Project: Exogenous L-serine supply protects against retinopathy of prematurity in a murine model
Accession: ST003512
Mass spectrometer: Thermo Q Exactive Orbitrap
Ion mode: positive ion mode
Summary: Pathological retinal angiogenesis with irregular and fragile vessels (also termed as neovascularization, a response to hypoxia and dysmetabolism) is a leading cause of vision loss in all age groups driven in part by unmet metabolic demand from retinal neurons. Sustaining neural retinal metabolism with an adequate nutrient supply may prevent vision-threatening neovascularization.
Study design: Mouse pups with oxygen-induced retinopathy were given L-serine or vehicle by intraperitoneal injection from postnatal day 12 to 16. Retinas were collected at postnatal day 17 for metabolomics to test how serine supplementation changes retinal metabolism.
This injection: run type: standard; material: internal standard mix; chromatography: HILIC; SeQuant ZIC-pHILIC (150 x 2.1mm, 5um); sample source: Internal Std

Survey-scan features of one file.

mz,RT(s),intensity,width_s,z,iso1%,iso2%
276.1547,939,1.0e4,6,-,-,-
332.9517,939,9.5e3,134,-,-,-
422.0350,939,8.8e3,7,-,-,-
166.0495,939,7.8e3,17,-,-,-
91.0951,939,6.6e3,13,-,-,-
111.0806,939,6.3e3,28,-,-,-
279.0109,941,1.7e4,117,-,-,-
152.0913,941,8.8e3,186,-,-,-
204.0432,941,6.7e3,54,-,-,-
710.3625,942,1.3e4,14,-,-,-
709.7906,943,1.5e4,5,-,-,-
172.1691,945,6.8e3,26,-,-,-
828.2534,945,6.8e3,10,-,-,-
709.9324,946,1.6e4,29,-,-,-
828.0874,946,1.1e4,15,-,-,-
185.1167,946,7.1e3,15,-,-,-
78.9847,947,6.7e3,68,-,-,-
213.0727,947,6.2e3,47,-,-,-
78.0533,949,1.1e4,15,-,-,-
285.1468,950,9.9e3,165,-,-,-
259.1222,950,6.9e3,125,-,-,-
621.3163,950,6.1e3,14,-,-,-
254.9745,952,3.1e4,160,-,-,-
710.0757,952,1.7e4,18,-,-,-
89.1078,953,3.3e4,177,-,-,-
235.1686,953,8.5e3,95,-,-,-
169.1331,953,6.6e3,154,-,-,-
252.9964,953,6.2e3,78,-,-,-
160.9010,954,6.3e3,50,-,-,-
105.9536,956,4.7e4,28,-,-,-
113.0540,956,7.0e3,232,-,-,-
248.1113,957,9.6e3,120,-,-,-
73.0847,957,9.2e3,168,-,-,-
198.1846,957,6.3e3,18,-,-,-
274.2731,958,6.6e3,69,-,-,-
710.2187,960,1.0e4,41,-,-,-
124.1120,960,6.5e3,109,-,-,-
245.0235,961,3.4e4,156,-,-,-
202.9210,961,1.0e4,49,-,-,-
97.0651,961,8.0e3,145,-,-,-
164.9951,961,6.3e3,40,-,-,-
177.9571,962,6.3e3,39,-,-,-
349.0736,964,4.4e4,156,-,-,-
307.0267,964,2.9e4,159,-,-,-
144.9508,964,2.7e4,41,-,-,-
230.0492,964,1.9e4,160,-,-,-
365.0476,964,1.4e4,159,-,-,-
220.9902,964,1.3e4,145,-,-,-
420.3179,964,9.5e3,141,-,-,-
212.0942,964,9.4e3,189,-,-,-
391.9596,964,9.2e3,153,-,-,-
156.1016,964,8.0e3,131,-,-,-
285.0069,964,7.3e3,127,-,-,-
154.1334,964,6.8e3,150,-,-,-
382.8758,964,6.4e3,10,-,-,-
175.1185,965,4.0e4,193,-,-,-
352.9081,965,7.0e3,92,-,-,-
84.7316,965,6.4e3,22,-,-,-
241.0308,967,1.2e4,120,-,-,-
74.1084,967,1.2e4,136,-,-,-
316.2837,967,7.8e3,41,-,-,-
353.9352,967,6.9e3,28,-,-,-
243.2060,967,6.4e3,105,-,-,-
96.9577,968,2.8e4,134,-,-,-
242.9720,968,1.7e4,138,-,-,-
136.9496,968,8.2e3,88,-,-,-
276.1071,968,6.4e3,21,-,-,-
145.0135,971,2.8e4,59,-,-,-
277.0886,971,2.2e4,167,-,-,-
78.9562,971,1.0e4,163,-,-,-
112.0395,971,7.9e3,77,-,-,-
180.9035,971,6.3e3,26,-,-,-
146.9485,972,9.0e3,29,-,-,-
231.0653,972,7.3e3,47,-,-,-
196.9539,974,9.1e3,50,-,-,-
294.8762,974,6.7e3,19,-,-,-
277.9816,975,1.1e4,91,-,-,-
283.0443,975,1.1e4,146,-,-,-
264.0365,975,7.4e3,69,-,-,-
240.9973,976,1.9e4,112,-,-,-
323.0006,976,1.1e4,159,-,-,-
208.9902,976,9.1e3,101,-,-,-
130.9327,976,8.7e3,107,-,-,-
282.0469,978,1.6e4,144,-,-,-
162.9287,978,1.5e4,62,-,-,-
286.0409,978,9.4e3,163,-,-,-
293.1156,979,6.6e3,23,-,-,-
144.9273,980,3.3e4,149,-,-,-
396.9152,980,1.2e4,47,-,-,-
274.8931,980,1.0e4,50,-,-,-
227.1133,980,7.6e3,8,-,-,-
240.0002,982,2.8e4,117,-,-,-
278.9024,982,1.8e4,51,-,-,-
143.1541,982,9.6e3,170,-,-,-
140.9588,982,9.6e3,134,-,-,-
131.1007,982,7.6e3,18,-,-,-
235.0601,983,3.7e4,159,-,-,-
316.9778,983,2.5e4,142,-,-,-
253.9451,983,1.8e4,123,-,-,-
275.9271,983,1.7e4,119,-,-,-
